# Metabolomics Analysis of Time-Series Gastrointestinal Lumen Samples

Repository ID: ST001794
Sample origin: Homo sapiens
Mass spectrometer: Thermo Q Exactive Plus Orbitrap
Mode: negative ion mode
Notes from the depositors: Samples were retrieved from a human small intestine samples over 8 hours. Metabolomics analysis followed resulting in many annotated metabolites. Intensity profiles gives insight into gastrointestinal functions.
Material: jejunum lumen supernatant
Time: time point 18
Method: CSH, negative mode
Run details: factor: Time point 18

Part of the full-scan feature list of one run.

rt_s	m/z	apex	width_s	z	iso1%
625	820.642	6.5e4	3	-	-
626	143.070	8.0e4	5	-	-
626	705.551	8.0e4	3	-	-
626	382.955	7.0e4	8	-	-
626	238.968	6.4e4	15	-	-
626	140.985	3.0e5	2	-	-
626	403.305	7.2e4	3	-	-
627	344.929	2.2e5	18	-	-
627	508.984	1.4e5	5	-	-
627	334.106	6.8e4	7	-	-
627	426.932	2.2e5	35	-	-
627	486.899	1.3e5	3	-	-
627	334.949	7.4e4	7	-	-
628	212.926	2.9e5	2	-	-
628	211.226	2.8e5	2	-	-
628	286.111	1.6e5	5	-	-
628	282.251	7.4e4	3	-	-
628	227.201	1.4e5	11	-	-
628	213.135	1.4e5	13	-	-
628	240.105	9.2e4	5	-	-
628	269.248	6.7e4	7	-	-
628	482.332	6.3e4	11	-	-
629	300.125	1.3e5	4	-	-
629	245.067	1.1e5	3	-	-
629	246.980	7.2e4	10	-	-
629	140.985	3.1e5	3	-	-
629	409.243	7.4e4	4	-	-
629	213.015	7.2e4	19	-	-
630	412.917	1.6e5	5	-	-
630	495.005	6.7e4	10	-	-
630	141.009	2.5e5	9	-	-
630	129.054	8.3e4	13	-	-
631	135.034	2.8e5	7	-	-
631	176.982	2.4e5	2	-	-
631	137.026	2.1e5	18	-	-
631	129.090	1.5e5	2	-	-
631	211.928	1.1e5	9	-	-
631	820.641	6.2e4	4	-	-
631	384.970	7.4e4	34	-	-
632	173.117	7.3e4	12	-	-
632	391.147	7.2e4	3	-	-
632	478.932	7.0e4	6	-	-
632	290.175	7.0e4	7	-	-
632	185.046	6.4e4	4	-	-
632	212.014	6.8e5	4	-	-
632	322.947	1.4e5	3	-	-
633	128.003	2.0e5	11	-	-
633	396.970	6.4e4	3	-	-
634	146.023	1.2e5	6	-	-
634	500.915	7.6e4	10	-	-
634	215.081	7.4e4	3	-	-
634	141.021	2.6e5	17	-	-
634	135.034	1.9e5	2	-	-
634	405.303	1.4e5	3	-	-
634	211.066	7.6e4	5	-	-
634	373.046	2.2e5	6	-	-
634	171.138	2.0e5	7	-	-
635	388.029	2.3e5	3	-	-
635	434.980	8.1e4	13	-	-
635	282.251	7.2e4	8	-	-
635	365.266	6.4e4	6	-	-
635	142.039	6.2e4	10	-	-
635	892.679	1.2e5	13	-	-
636	155.945	1.8e5	3	-	-
636	310.901	1.5e5	6	-	-
636	409.243	1.3e5	3	-	-
636	404.896	7.7e4	30	-	-
636	194.938	6.6e4	6	-	-
636	215.080	6.3e4	4	-	-
636	294.179	6.2e4	4	-	-
636	220.019	8.0e4	23	-	-
636	160.972	7.8e4	13	-	-
637	135.034	2.5e5	2	-	-
637	232.978	1.5e5	3	-	-
637	370.867	6.7e4	12	-	-
637	218.962	6.6e4	6	-	-
637	211.227	2.2e5	6	-	-
637	370.243	1.3e5	5	-	-
637	245.067	7.6e4	9	-	-
638	316.984	1.7e5	5	-	-
638	430.968	8.2e4	8	-	-
638	300.911	7.3e4	5	-	-
639	212.048	1.4e5	7	-	-
639	334.949	8.3e4	12	-	-
640	468.969	8.5e4	4	-	-
640	173.117	7.5e4	9	-	-
640	482.331	6.9e4	7	-	-
640	331.035	6.5e4	9	-	-
640	143.020	4.2e5	24	-	-
640	465.324	1.6e5	7	-	-
640	322.947	1.6e5	7	-	-
640	316.977	1.3e5	6	-	-
641	141.009	2.6e5	9	-	-
641	115.919	2.2e5	2	-	-
641	427.017	2.1e5	3	-	-
641	483.327	1.8e5	5	-	-
641	409.243	1.5e5	5	-	-
641	414.998	1.4e5	5	-	-
641	933.723	1.3e5	4	-	-
641	337.235	1.3e5	5	-	-
641	777.591	8.7e4	4	-	-
641	486.899	8.0e4	5	-	-
641	394.262	7.8e4	19	-	-
641	508.348	6.7e4	9	-	-
641	440.948	2.0e5	14	-	-
641	374.013	1.9e5	5	-	-
641	274.180	6.8e4	4	-	-
641	396.970	6.6e4	5	-	-
641	138.018	1.3e5	7	-	-
641	256.956	8.1e4	5	-	-
642	213.021	1.6e5	13	-	-
642	227.201	8.0e4	15	-	-
642	306.955	7.2e4	7	-	-
642	215.081	6.7e4	6	-	-
642	219.006	7.1e4	4	-	-
643	215.081	7.0e4	3	-	-
643	302.088	7.7e4	25	-	-
643	300.911	7.7e4	15	-	-
644	338.959	1.3e5	9	-	-
644	125.042	7.3e4	13	-	-
644	374.894	7.0e4	6	-	-
645	383.173	1.6e5	4	-	-
645	278.938	1.5e5	3	-	-
645	140.985	3.3e5	17	-	-
645	121.028	1.9e5	3	-	-
645	226.053	1.5e5	4	-	-
645	141.052	4.2e5	70	-	-
645	176.982	2.5e5	6	-	-
645	348.965	2.3e5	12	-	-
645	486.953	7.9e4	3	-	-
646	143.990	1.4e5	11	-	-
646	470.267	7.4e4	14	-	-
646	137.026	2.6e5	3	-	-
646	240.105	7.7e4	18	-	-
647	231.978	7.2e4	6	-	-
647	418.912	1.7e5	3	-	-
647	404.950	1.2e5	22	-	-
647	445.353	8.6e4	28	-	-
648	198.058	2.6e5	15	-	-
648	494.919	1.5e5	6	-	-
648	382.914	1.3e5	3	-	-
648	255.153	6.7e4	5	-	-
648	359.030	1.3e5	8	-	-
648	146.023	7.8e4	17	-	-
648	500.915	7.3e4	3	-	-
648	215.081	6.8e4	2	-	-
649	619.460	1.5e5	4	-	-
649	480.988	1.3e5	9	-	-
649	223.055	6.9e4	4	-	-
649	373.046	1.9e5	6	-	-
649	292.010	1.6e5	4	-	-
649	188.970	1.3e5	11	-	-
649	455.249	7.5e4	12	-	-
649	218.962	6.6e4	2	-	-
650	139.005	4.7e5	38	-	-
650	269.088	2.1e5	5	-	-
650	316.977	1.5e5	3	-	-
650	212.046	1.4e5	3	-	-
650	434.980	1.3e5	8	-	-
650	619.017	8.1e4	3	-	-
650	320.970	7.7e4	12	-	-
650	336.909	1.8e5	4	-	-
650	157.011	1.5e5	2	-	-
650	233.923	1.3e5	15	-	-
650	142.039	6.7e4	8	-	-
651	211.227	2.7e5	6	-	-
651	212.926	2.6e5	6	-	-
651	292.891	2.2e5	3	-	-
651	334.949	1.2e5	10	-	-
651	141.006	9.5e4	10	-	-
651	173.117	7.6e4	4	-	-
651	468.969	7.2e4	11	-	-
651	198.974	6.9e4	9	-	-
652	212.100	1.9e5	8	-	-
652	217.038	1.6e5	5	-	-
652	337.235	1.4e5	13	-	-
652	417.321	6.8e4	3	-	-
652	234.981	6.5e4	2	-	-
652	338.959	6.3e4	3	-	-
652	233.154	7.8e4	4	-	-
652	332.270	7.1e4	9	-	-
652	396.970	7.1e4	6	-	-
652	141.022	3.0e5	28	-	-
652	208.933	2.4e5	5	-	-
652	522.999	1.9e5	9	-	-
652	508.984	1.6e5	12	-	-
652	245.067	7.9e4	7	-	-
652	356.279	7.2e4	6	-	-
652	391.429	6.8e4	6	-	-
653	382.914	8.3e4	6	-	-
653	456.016	7.8e4	10	-	-
653	394.262	7.1e4	9	-	-
653	316.984	2.1e5	6	-	-
653	277.027	7.9e4	15	-	-
654	248.996	2.1e5	2	-	-
654	412.917	1.6e5	3	-	-
654	213.133	1.5e5	6	-	-
654	118.968	1.9e5	4	-	-
654	210.931	8.0e4	32	-	-
654	270.974	6.3e4	4	-	-
655	374.894	7.7e4	5	-	-
655	215.081	7.1e4	2	-	-
655	334.106	6.6e4	4	-	-
655	316.977	1.2e5	5	-	-
655	934.726	6.4e4	3	-	-
655	262.926	1.3e5	3	-	-
656	116.927	1.4e5	3	-	-
657	212.055	4.1e5	75	-	-
657	137.026	2.3e5	7	-	-
657	341.127	1.3e5	3	-	-
657	820.641	7.6e4	6	-	-
657	429.013	7.5e4	7	-	-
657	127.036	7.4e4	18	-	-
657	116.971	4.8e5	90	-	-
657	143.990	1.5e5	4	-	-
657	396.970	7.1e4	11	-	-
657	290.175	6.4e4	4	-	-
657	211.226	3.1e5	16	-	-
657	212.926	3.0e5	7	-	-
657	286.911	1.4e5	3	-	-
657	511.016	1.3e5	3	-	-
657	444.983	7.7e4	12	-	-
658	140.984	3.2e5	5	-	-
658	157.086	2.1e5	6	-	-
658	194.938	8.1e4	5	-	-
658	215.081	6.5e4	3	-	-
659	213.021	1.7e5	15	-	-
659	213.015	7.7e4	5	-	-
659	320.970	7.0e4	3	-	-
659	141.021	2.7e5	24	-	-
660	468.969	7.0e4	4	-	-
660	509.020	6.6e4	8	-	-
660	322.947	1.4e5	5	-	-
660	142.022	7.4e4	8	-	-
660	410.986	7.2e4	5	-	-
660	494.920	7.1e4	7	-	-
661	277.027	7.0e4	14	-	-
661	469.064	6.4e4	6	-	-
661	416.952	6.4e4	10	-	-
661	213.136	1.5e5	8	-	-
661	508.348	6.6e4	10	-	-
661	135.034	2.3e5	10	-	-
661	246.980	1.4e5	2	-	-
661	125.042	8.0e4	13	-	-
661	274.971	7.5e4	29	-	-
662	148.112	1.6e5	5	-	-
662	418.966	1.9e5	4	-	-
662	232.978	1.7e5	2	-	-
662	511.016	8.8e4	12	-	-
662	219.006	6.3e4	5	-	-
663	445.353	1.4e5	6	-	-
663	516.982	8.1e4	7	-	-
663	364.978	7.1e4	4	-	-
663	382.955	6.2e4	4	-	-
663	434.980	8.3e4	34	-	-
663	245.067	6.9e4	6	-	-
663	160.972	6.8e4	12	-	-
663	382.914	6.3e4	6	-	-
664	933.724	2.0e5	4	1	90
664	450.314	1.8e5	4	-	-
664	500.915	8.7e4	15	-	-
664	379.279	8.3e4	4	-	-
664	173.117	7.2e4	9	-	-
664	404.896	6.8e4	8	-	-
664	469.264	4.0e5	85	-	-
664	891.677	3.5e5	6	1	67
664	577.413	2.7e5	4	-	-
664	440.948	2.6e5	3	-	-
664	619.460	2.3e5	6	-	-
664	465.324	2.2e5	5	-	-
664	121.028	2.1e5	3	-	-
664	777.591	1.9e5	2	-	-
664	405.303	1.8e5	4	-	-
664	831.656	1.7e5	6	1	41
664	820.641	1.6e5	3	-	-
664	116.927	1.6e5	8	-	-
664	877.662	1.5e5	2	-	-
664	359.997	8.9e4	8	-	-
664	394.262	8.8e4	13	-	-
664	417.321	8.5e4	7	-	-
664	619.018	7.4e4	4	-	-
665	394.286	2.5e5	4	-	-
665	482.331	1.7e5	3	-	-
665	234.920	1.6e5	3	-	-
665	220.019	7.8e4	12	-	-
665	466.972	7.1e4	4	-	-
665	215.081	6.7e4	5	-	-
665	409.290	6.4e4	5	-	-
665	672.414	6.4e4	5	-	-
665	420.322	2.5e5	8	-	-
665	310.901	8.9e4	19	-	-
665	456.016	8.2e4	6	-	-
665	530.998	7.6e4	3	-	-
665	143.070	7.3e4	12	-	-
665	245.983	6.7e4	5	-	-
666	819.638	2.3e5	6	-	-
666	439.282	2.2e5	6	-	-
666	470.267	1.3e5	10	-	-
666	455.249	7.8e4	8	-	-
666	508.375	6.6e4	4	-	-
666	119.024	6.5e4	10	-	-
666	384.970	8.6e4	21	-	-
666	225.110	6.7e4	11	-	-
666	328.983	6.3e4	7	-	-
667	196.024	1.5e5	6	-	-
667	242.984	6.3e4	9	-	-
667	334.950	1.6e5	3	-	-
667	213.135	1.5e5	6	-	-
667	359.030	8.6e4	14	-	-
667	140.986	2.7e5	3	-	-
667	332.995	1.7e5	4	-	-
667	302.088	1.7e5	6	-	-
667	383.173	1.5e5	12	-	-
667	470.031	6.6e4	5	-	-
668	141.022	3.2e5	21	-	-
668	127.002	7.3e4	4	-	-
668	356.280	7.1e4	5	-	-
668	181.008	1.9e5	3	-	-
668	290.175	7.8e4	9	-	-
668	235.979	7.4e4	19	-	-
668	331.035	6.5e4	3	-	-
668	173.117	6.4e4	3	-	-
669	141.046	3.7e5	4	-	-
669	135.034	2.7e5	5	-	-
669	213.133	1.9e5	10	-	-
669	297.152	8.4e4	24	-	-
669	146.023	7.1e4	31	-	-
669	226.053	7.8e4	6	-	-
669	494.920	7.0e4	7	-	-
669	391.431	6.8e4	14	-	-
670	396.970	1.4e5	14	-	-
670	429.013	8.4e4	5	-	-
670	426.932	2.3e5	9	-	-
670	212.048	1.8e5	4	-	-
671	137.026	2.1e5	16	-	-
671	508.935	1.9e5	7	-	-
671	300.008	1.7e5	7	-	-
671	140.984	3.2e5	6	-	-
671	468.969	1.6e5	6	-	-
671	455.049	1.3e5	8	-	-
672	246.980	7.8e4	12	-	-
672	142.022	7.7e4	11	-	-
672	322.947	8.5e4	12	-	-
672	245.067	6.7e4	5	-	-
672	334.106	6.3e4	4	-	-
672	140.985	3.7e5	6	-	-
672	138.018	8.0e4	19	-	-
673	215.081	9.7e4	8	-	-
673	119.024	7.0e4	6	-	-
673	232.964	6.3e4	8	-	-
673	201.024	2.7e5	5	-	-
673	278.938	8.4e4	14	-	-
673	320.970	8.3e4	12	-	-
673	233.923	8.2e4	8	-	-
673	403.306	7.1e4	5	-	-
674	141.052	4.0e5	17	-	-
674	280.978	2.3e5	4	-	-
674	336.963	3.2e5	12	-	-
674	156.980	1.7e5	4	-	-
674	306.955	1.3e5	8	-	-
674	213.014	6.6e4	12	-	-
675	181.008	2.1e5	10	-	-
675	291.043	3.8e5	90	-	-
675	494.920	1.4e5	8	-	-
675	605.003	8.5e4	6	-	-
675	359.030	8.4e4	4	-	-
675	235.978	8.2e4	17	-	-
675	579.003	7.9e4	10	-	-
675	331.035	7.6e4	6	-	-
675	820.641	7.0e4	5	-	-
675	469.210	6.9e4	3	-	-
676	416.952	1.4e5	11	-	-
676	274.180	1.3e5	5	-	-
676	382.914	7.4e4	4	-	-
677	304.211	1.2e5	11	-	-
677	248.996	1.9e5	4	-	-
677	522.951	1.3e5	5	-	-
677	409.290	7.4e4	9	-	-
677	470.267	6.6e4	7	-	-
677	174.991	6.3e4	4	-	-
677	277.027	6.4e4	7	-	-
678	430.968	1.6e5	8	-	-
678	307.027	8.1e4	9	-	-
678	160.972	6.7e4	12	-	-
678	314.968	6.6e4	11	-	-
679	135.034	2.4e5	16	-	-
679	212.047	2.2e5	6	-	-
679	316.984	2.2e5	3	-	-
679	141.024	1.2e5	7	-	-
679	564.988	7.9e4	11	-	-
679	404.951	7.9e4	12	-	-
679	466.971	7.0e4	22	-	-
680	263.012	3.0e5	26	-	-
680	118.028	2.0e5	2	-	-
680	198.974	1.1e5	10	-	-
680	412.965	8.2e4	11	-	-
680	141.052	4.4e5	10	-	-
680	306.026	4.3e5	69	-	-
680	220.995	1.8e5	5	-	-
680	370.243	1.7e5	5	-	-
